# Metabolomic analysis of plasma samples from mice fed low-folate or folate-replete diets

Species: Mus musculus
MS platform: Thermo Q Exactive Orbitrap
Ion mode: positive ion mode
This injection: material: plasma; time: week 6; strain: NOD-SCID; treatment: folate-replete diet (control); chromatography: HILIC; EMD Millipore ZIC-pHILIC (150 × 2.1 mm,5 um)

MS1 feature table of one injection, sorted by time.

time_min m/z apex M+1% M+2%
8.29 74.024 2.3e5 - -
8.29 257.149 1.6e5 - -
8.31 929.426 3.7e5 - -
8.31 706.896 3.7e5 - -
8.31 742.039 3.6e5 - -
8.31 619.953 2.6e5 - -
8.31 744.489 2.4e5 - -
8.31 620.035 2.2e5 - -
8.33 826.155 5.0e5 - -
8.33 988.700 3.1e5 - -
8.33 742.137 2.8e5 - -
8.33 135.107 1.8e5 - -
8.33 252.048 1.5e5 - -
8.35 708.372 1.0e6 - -
8.35 520.275 5.4e5 - -
8.35 826.044 4.4e5 - -
8.35 213.000 3.9e5 - -
8.37 676.128 7.6e5 - -
8.37 646.732 5.0e5 - -
8.37 744.392 2.4e5 - -
8.37 269.111 2.3e5 - -
8.39 803.290 5.1e5 - -
8.39 714.422 2.7e5 - -
8.39 742.339 2.5e5 - -
8.39 781.301 2.4e5 - -
8.41 744.634 4.3e5 - -
8.41 520.776 2.8e5 - -
8.41 989.037 2.5e5 - -
8.41 157.084 2.3e5 - -
8.41 357.093 2.1e5 - -
8.41 100.076 1.9e5 - -
8.43 184.064 7.3e5 - -
8.43 317.174 6.0e5 - -
8.43 674.716 5.9e5 - -
8.43 348.176 5.9e5 - -
8.43 212.085 5.6e5 - -
8.43 334.140 4.6e5 - -
8.43 875.235 3.8e5 - -
8.43 890.031 3.4e5 - -
8.43 168.077 3.3e5 - -
8.43 169.036 3.2e5 - -
8.43 276.144 3.1e5 - -
8.43 826.213 3.0e5 - -
8.43 988.589 3.0e5 153 -
8.43 107.083 2.7e5 - -
8.43 269.040 2.3e5 - -
8.43 383.203 2.1e5 - -
8.43 212.109 1.9e5 - -
8.43 400.244 1.7e5 - -
8.44 271.092 9.0e5 - -
8.44 247.058 5.5e5 - -
8.44 646.689 4.1e5 - -
8.44 782.516 3.1e5 - -
8.44 251.054 2.0e5 - -
8.46 139.050 5.8e5 - -
8.46 706.892 4.4e5 - -
8.46 988.811 2.6e5 - -
8.48 743.792 5.8e5 - -
8.48 750.248 3.8e5 - -
8.48 346.160 3.0e5 - -
8.48 747.909 2.7e5 - -
8.48 781.197 2.6e5 - -
8.50 203.015 6.4e5 - -
8.50 90.055 5.6e5 - -
8.50 181.033 3.4e5 - -
8.50 127.050 3.1e5 - -
8.50 929.302 3.1e5 - -
8.50 203.103 3.0e5 - -
8.50 889.828 2.3e5 - -
8.50 135.097 2.2e5 - -
8.50 135.107 2.1e5 - -
8.50 714.374 2.1e5 - -
8.50 233.063 1.9e5 - -
8.50 126.091 1.8e5 - -
8.50 150.027 1.6e5 - -
8.52 741.589 3.5e5 - -
8.52 313.176 2.0e5 - -
8.52 205.118 1.9e5 - -
8.52 929.238 1.9e5 - -
8.54 750.439 5.6e5 - -
8.54 262.128 5.6e5 - -
8.54 708.515 4.5e5 - -
8.54 219.027 3.5e5 - -
8.54 230.102 2.8e5 - -
8.56 134.081 6.2e5 - -
8.56 874.578 5.1e5 - -
8.56 716.193 4.8e5 - -
8.56 750.197 3.5e5 - -
8.56 708.086 3.0e5 - -
8.56 182.092 1.9e5 - -
8.56 247.140 1.9e5 - -
8.56 124.897 1.5e5 - -
8.56 91.075 1.4e5 - -
8.58 787.712 5.0e5 - -
8.58 212.176 3.4e5 - -
8.58 743.842 2.8e5 - -
8.58 929.427 2.7e5 - -
8.58 136.087 1.9e5 - -
8.58 126.895 1.7e5 - -
8.58 303.118 1.7e5 - -
8.58 829.278 1.7e5 - -
8.60 212.105 6.5e5 - -
8.60 743.692 4.1e5 - -
8.60 781.712 3.5e5 - -
8.60 215.094 3.4e5 - -
8.60 929.362 3.0e5 - -
8.60 670.182 1.5e5 - -
8.62 212.103 4.9e5 - -
8.62 154.098 4.5e5 - -
8.62 295.129 4.3e5 - -
8.62 169.036 3.8e5 - -
8.62 826.101 3.6e5 - -
8.62 313.983 3.1e5 - -
8.62 710.830 2.8e5 - -
8.62 385.003 2.3e5 - -
8.62 866.294 2.0e5 - -
8.62 264.108 1.9e5 - -
8.62 175.091 1.6e5 - -
8.64 380.048 1.0e6 - -
8.64 787.862 5.2e5 - -
8.64 716.284 4.4e5 - -
8.64 844.311 4.0e5 - -
8.64 212.013 3.4e5 - -
8.64 322.106 2.7e5 - -
8.64 910.195 2.4e5 - -
8.64 80.948 2.1e5 - -
8.66 781.813 5.9e5 - -
8.66 489.123 3.6e5 - -
8.66 248.113 3.5e5 - -
8.66 829.380 2.9e5 - -
8.66 379.051 2.5e5 - -
8.66 398.058 1.7e5 - -
8.68 490.120 7.3e5 - -
8.68 797.314 1.8e5 - -
8.68 118.094 1.7e5 - -
8.68 135.060 1.3e5 - -
8.70 874.694 4.3e5 - -
8.70 782.009 2.1e5 - -
8.72 287.044 3.2e5 - -
8.72 135.107 1.9e5 - -
8.72 208.191 1.7e5 - -
8.72 284.060 1.5e5 - -
8.74 711.068 1.1e6 - -
8.74 446.053 9.9e5 - -
8.74 340.047 9.5e5 - -
8.74 444.056 8.4e5 - -
8.74 497.059 7.0e5 - -
8.74 709.071 5.9e5 - -
8.74 448.050 5.5e5 - -
8.74 177.043 5.1e5 - -
8.74 179.040 5.0e5 - -
8.74 285.047 4.9e5 - -
8.74 393.050 4.0e5 - -
8.74 342.044 3.8e5 - -
8.74 442.059 3.7e5 - -
8.74 719.057 2.8e5 - -
8.74 450.047 2.5e5 - -
8.74 283.050 2.4e5 - -
8.74 181.038 1.8e5 - -
8.76 715.062 1.1e6 - -
8.76 212.087 7.7e5 - -
8.76 499.057 7.2e5 - -
8.76 333.098 6.4e5 - -
8.76 501.053 5.9e5 - -
8.76 336.053 5.8e5 - -
8.76 717.059 5.6e5 - -
8.76 822.906 5.0e5 - -
8.76 315.088 3.7e5 - -
8.76 503.051 3.3e5 - -
8.76 391.053 3.2e5 - -
8.77 163.060 1.1e6 - -
8.77 191.103 9.9e5 - -
8.77 127.039 7.6e5 - -
8.77 97.028 7.0e5 - -
8.77 669.179 4.0e5 - -
8.77 368.135 3.9e5 - -
8.77 875.514 2.6e5 - -
8.77 276.074 2.3e5 - -
8.77 139.039 2.1e5 - -
8.77 287.129 2.1e5 - -
8.79 144.066 8.5e5 - -
8.79 213.094 6.2e5 - -
8.79 782.884 5.7e5 - -
8.79 234.097 5.0e5 - -
8.79 874.754 3.4e5 - -
8.81 495.075 1.1e6 - -
8.81 383.115 1.0e6 - -
8.81 782.726 5.6e5 - -
8.81 323.000 5.0e5 - -
8.81 988.699 3.6e5 - -
8.81 751.394 3.5e5 - -
8.81 814.627 3.5e5 - -
8.81 781.863 3.5e5 - -
8.81 274.091 3.2e5 - -
8.81 87.399 3.1e5 - -
8.81 929.114 2.2e5 - -
8.83 84.044 9.1e5 - -
8.83 219.026 6.4e5 - -
8.83 286.139 6.1e5 - -
8.83 675.135 6.1e5 - -
8.83 579.150 4.6e5 - -
8.83 829.067 3.8e5 - -
8.83 218.150 3.4e5 - -
8.85 875.124 9.2e5 - -
8.85 156.069 9.0e5 - -
8.85 829.331 8.9e5 - -
8.85 487.182 6.5e5 - -
8.85 781.761 6.5e5 - -
8.85 308.114 4.9e5 - -
8.85 408.079 3.5e5 - -
8.87 744.632 1.0e6 - -
8.87 750.488 9.7e5 - -
8.87 259.025 4.0e5 - -
8.89 750.249 7.5e5 - -
8.91 873.278 1.1e6 - -
8.91 187.070 9.1e5 - -
8.91 829.222 8.6e5 - -
8.91 676.172 8.2e5 - -
8.91 873.134 5.9e5 - -
8.91 258.220 5.9e5 - -
8.91 868.624 5.8e5 - -
8.91 93.045 5.0e5 - -
8.93 132.085 1.0e6 - -
8.93 82.052 9.0e5 - -
8.93 797.066 8.5e5 - -
8.93 389.179 8.1e5 - -
8.93 373.067 6.8e5 - -
8.93 797.116 4.9e5 - -
8.93 117.082 4.2e5 - -
8.95 259.107 1.0e6 - -
8.95 743.742 9.9e5 - -
8.95 296.065 9.0e5 - -
8.95 362.083 7.8e5 - -
8.95 117.076 7.8e5 - -
8.95 787.811 7.3e5 - -
8.95 72.055 6.7e5 - -
8.95 874.635 5.7e5 - -
8.95 468.141 4.8e5 - -
8.95 115.050 4.4e5 - -
8.95 382.078 4.3e5 - -
8.95 111.068 3.4e5 - -
8.95 138.066 3.4e5 - -
8.97 744.536 1.1e6 - -
8.97 787.911 9.6e5 - -
8.97 829.383 7.9e5 - -
8.97 156.086 6.9e5 - -
8.97 135.096 6.5e5 - -
8.97 926.543 5.0e5 - -
8.97 445.163 4.4e5 - -
8.97 136.048 3.7e5 - -
8.97 139.050 3.4e5 - -
8.99 112.087 9.3e5 - -
8.99 787.660 9.0e5 - -
8.99 87.079 5.8e5 - -
8.99 156.130 5.1e5 - -
8.99 86.096 2.9e5 - -
9.01 781.660 1.1e6 - -
9.01 787.712 1.0e6 - -
9.01 318.129 8.9e5 - -
9.01 748.244 6.6e5 - -
9.01 433.331 3.2e5 - -
9.02 83.060 9.7e5 - -
9.02 744.632 7.6e5 - -
9.02 111.055 2.9e5 - -
9.04 750.393 1.1e6 - -
9.04 829.170 8.9e5 - -
9.04 219.047 6.3e5 - -
9.06 822.961 5.9e5 - -
9.06 457.171 5.6e5 - -
9.06 374.091 5.5e5 - -
9.06 749.892 4.8e5 - -
9.06 190.118 3.5e5 - -
9.06 420.318 2.9e5 - -
9.08 406.079 6.9e5 - -
9.08 789.615 6.6e5 - -
9.08 114.055 4.0e5 - -
9.08 229.129 3.4e5 - -
9.10 217.129 1.1e6 - -
9.10 617.178 1.0e6 - -
9.10 787.763 8.9e5 - -
9.10 826.211 6.6e5 - -
9.10 822.854 5.2e5 - -
9.10 203.042 4.3e5 - -
9.10 797.364 3.5e5 - -
9.10 252.078 2.7e5 - -
9.12 235.080 8.2e5 - -
9.12 221.063 7.3e5 - -
9.12 236.073 6.0e5 - -
9.12 758.215 6.0e5 - -
9.12 579.151 5.6e5 - -
9.12 703.573 5.4e5 - -
9.12 743.794 5.3e5 - -
9.12 487.089 4.7e5 - -
9.12 809.585 4.3e5 - -
9.12 675.137 4.0e5 - -
9.12 435.057 3.4e5 - -
9.12 84.284 3.0e5 - -
9.12 87.399 2.9e5 - -
9.12 184.045 2.8e5 - -
9.14 383.115 9.7e5 - -
9.14 219.026 8.5e5 - -
9.14 744.680 6.5e5 - -
9.14 247.129 5.9e5 - -
9.14 708.323 5.7e5 - -
9.14 323.000 5.5e5 - -
9.14 143.019 4.7e5 - -
9.14 213.094 3.9e5 - -
9.16 875.345 6.8e5 - -
9.16 781.611 4.7e5 - -
9.16 228.098 3.4e5 - -
9.16 276.074 3.4e5 - -
9.18 145.050 7.8e5 - -
9.18 494.079 4.6e5 - -
9.18 578.154 2.6e5 - -
9.20 787.862 1.0e6 - -
9.20 750.248 9.0e5 - -
9.20 249.144 8.3e5 - -
9.20 85.028 7.3e5 - -
9.20 263.069 5.0e5 - -
9.20 127.039 4.5e5 - -
9.20 163.060 4.5e5 - -
9.20 323.094 4.4e5 - -
9.20 302.134 4.4e5 - -
9.20 482.134 3.9e5 - -
9.20 368.135 3.8e5 - -
9.20 868.736 3.7e5 - -
9.22 130.044 9.4e5 - -
9.22 469.078 8.3e5 - -
9.22 212.084 4.9e5 - -
9.22 968.473 4.4e5 - -
9.22 836.609 3.3e5 - -
9.24 710.875 6.4e5 - -
9.24 744.488 6.1e5 - -
9.24 853.495 5.2e5 - -
9.24 781.812 5.0e5 - -
9.24 161.092 4.3e5 - -
9.24 875.232 4.3e5 - -
9.26 750.200 1.0e6 85 -
9.26 331.111 8.8e5 - -
9.26 146.092 7.0e5 - -
9.26 743.590 5.9e5 - -
9.26 780.549 3.9e5 - -
9.27 744.538 6.8e5 - -
9.27 833.273 4.3e5 - -
9.27 154.100 3.7e5 - -
9.27 445.127 3.4e5 - -
9.29 130.089 1.1e6 - -
9.29 147.123 9.7e5 - -
9.29 191.040 7.3e5 - -
9.29 110.027 6.4e5 - -
9.29 839.068 5.7e5 - -
9.29 970.476 5.5e5 - -
9.29 286.151 5.2e5 - -
9.31 315.127 4.9e5 - -
9.31 315.115 4.7e5 - -
9.31 724.788 4.2e5 - -
9.31 130.033 3.9e5 - -
9.31 385.003 3.7e5 - -
9.31 714.372 3.5e5 - -
9.33 311.123 8.1e5 - -
9.33 743.742 6.5e5 - -
9.33 744.583 6.1e5 - -
9.33 676.127 4.4e5 - -
9.33 170.096 3.9e5 - -
9.33 189.113 3.5e5 - -
9.33 165.113 3.3e5 - -
9.33 137.106 2.9e5 - -
9.35 787.660 8.8e5 - -
9.35 750.584 6.8e5 - -
9.35 225.054 3.1e5 - -
9.37 358.164 8.2e5 - -
9.37 293.145 8.0e5 - -
9.37 173.092 7.0e5 - -
9.37 750.057 5.0e5 - -
9.37 177.123 3.8e5 - -
9.37 152.047 3.5e5 - -
9.37 853.683 3.2e5 - -
9.39 130.057 9.6e5 - -
9.39 685.315 6.1e5 - -
9.39 781.860 5.6e5 - -
9.39 853.557 3.7e5 - -
9.39 420.014 3.6e5 - -
9.39 734.565 3.4e5 - -
9.39 80.049 2.5e5 - -
9.41 522.120 6.8e5 - -
9.41 215.094 2.5e5 - -
9.43 795.056 4.7e5 - -
9.43 676.218 4.3e5 - -
9.43 781.961 4.3e5 - -
9.43 968.694 3.1e5 - -
9.45 750.344 5.8e5 - -
9.45 787.714 4.3e5 - -
9.45 127.087 3.1e5 - -
9.45 127.021 2.5e5 - -
9.45 84.284 2.1e5 - -
9.47 398.032 7.8e5 - -
9.47 501.066 6.7e5 - -
9.47 167.048 5.5e5 - -
9.47 716.149 3.9e5 - -
9.47 750.535 3.2e5 - -
